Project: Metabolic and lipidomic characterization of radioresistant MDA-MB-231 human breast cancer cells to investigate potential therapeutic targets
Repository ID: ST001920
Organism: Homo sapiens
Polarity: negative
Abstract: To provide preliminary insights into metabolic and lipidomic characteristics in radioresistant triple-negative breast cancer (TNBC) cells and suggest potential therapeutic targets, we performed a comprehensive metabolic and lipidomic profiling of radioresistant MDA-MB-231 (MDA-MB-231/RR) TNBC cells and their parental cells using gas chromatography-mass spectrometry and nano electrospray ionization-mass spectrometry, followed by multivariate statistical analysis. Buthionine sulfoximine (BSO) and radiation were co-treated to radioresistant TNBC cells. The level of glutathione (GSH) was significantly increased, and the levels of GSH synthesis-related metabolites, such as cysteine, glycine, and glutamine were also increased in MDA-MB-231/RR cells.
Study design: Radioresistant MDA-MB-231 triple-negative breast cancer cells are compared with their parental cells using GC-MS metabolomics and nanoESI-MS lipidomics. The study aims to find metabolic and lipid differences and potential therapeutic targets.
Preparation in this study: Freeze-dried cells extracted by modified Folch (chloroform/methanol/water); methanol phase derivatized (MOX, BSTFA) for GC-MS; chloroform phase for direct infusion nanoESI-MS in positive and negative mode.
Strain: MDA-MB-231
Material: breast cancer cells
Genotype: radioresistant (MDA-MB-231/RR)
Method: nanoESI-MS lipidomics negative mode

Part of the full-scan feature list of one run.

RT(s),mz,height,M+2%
78,1062.1,2.7e3,-
78,595.2,5.3e3,-
78,775.6,3.2e3,-
78,538.7,7.1e3,-
78,886.7,5.9e3,-
78,615.3,3.8e3,-
78,788.9,6.6e3,-
78,551.2,4.4e3,-
78,597.2,4.2e3,-
78,1065.7,3.2e3,-
78,634.2,2.9e3,-
78,559.9,5.1e3,-
78,640.0,3.2e3,-
78,523.2,2.7e3,-
79,592.2,5.1e3,-
79,534.4,5.0e3,-
79,750.5,3.1e3,-
79,1064.0,2.8e3,-
79,764.6,2.6e3,-
79,610.1,6.9e3,-
79,766.6,2.7e3,-
79,887.4,4.7e3,-
79,533.0,3.9e3,-
79,552.3,3.4e3,-
79,835.6,3.3e3,-
79,550.8,3.1e3,-
79,774.8,3.0e3,-
79,596.2,6.5e3,-
79,748.7,5.6e3,-
79,1040.5,3.4e3,-
79,599.7,3.4e3,-
79,601.0,2.7e3,-
79,595.2,5.9e3,-
79,861.6,3.7e3,-
79,810.0,3.6e3,-
79,819.5,3.3e3,-
79,883.6,2.8e3,-
79,607.3,6.6e3,-
79,538.2,6.4e3,-
79,886.7,5.7e3,-
79,721.7,3.6e3,-
79,534.3,3.6e3,-
79,804.7,2.7e3,-
79,612.5,5.7e3,-
79,834.5,3.8e3,-
79,783.9,3.7e3,-
79,1041.0,3.1e3,-
79,599.1,2.7e3,-
79,623.7,2.6e3,-
79,718.6,5.3e3,-
79,863.6,4.5e3,-
79,775.6,4.1e3,-
79,615.2,3.2e3,-
79,577.5,3.2e3,-
79,628.3,3.0e3,-
80,557.0,5.7e3,-
80,608.1,5.4e3,-
80,556.4,4.1e3,-
80,1041.4,3.0e3,-
80,616.8,2.8e3,-
80,1058.3,2.6e3,-
80,785.3,6.8e3,-
80,1037.1,3.1e3,-
80,749.6,3.0e3,-
80,538.0,5.9e3,-
80,592.0,4.5e3,-
80,549.9,4.0e3,-
80,593.3,3.9e3,-
80,589.8,3.9e3,-
80,575.6,3.4e3,-
80,551.6,3.2e3,-
80,549.1,3.1e3,-
80,745.6,2.7e3,-
80,722.6,3.5e3,-
80,1041.6,3.4e3,-
80,569.0,2.7e3,-
80,864.6,2.6e3,-
80,539.4,5.7e3,-
80,511.3,4.8e3,-
80,630.8,4.0e3,-
80,591.9,4.1e3,-
80,591.1,3.5e3,-
80,631.8,3.2e3,-
80,568.2,6.1e3,-
80,630.3,3.5e3,-
80,552.4,3.1e3,-
80,791.5,2.7e3,-
80,624.2,2.6e3,-
80,607.1,6.8e3,-
80,1040.6,4.9e3,-
80,550.8,3.1e3,-
81,785.3,6.8e3,-
81,610.0,6.7e3,-
81,748.5,5.9e3,-
81,579.3,3.9e3,-
81,762.2,3.2e3,-
81,634.9,3.0e3,-
81,775.8,2.7e3,-
81,608.6,6.7e3,-
81,832.9,3.1e3,-
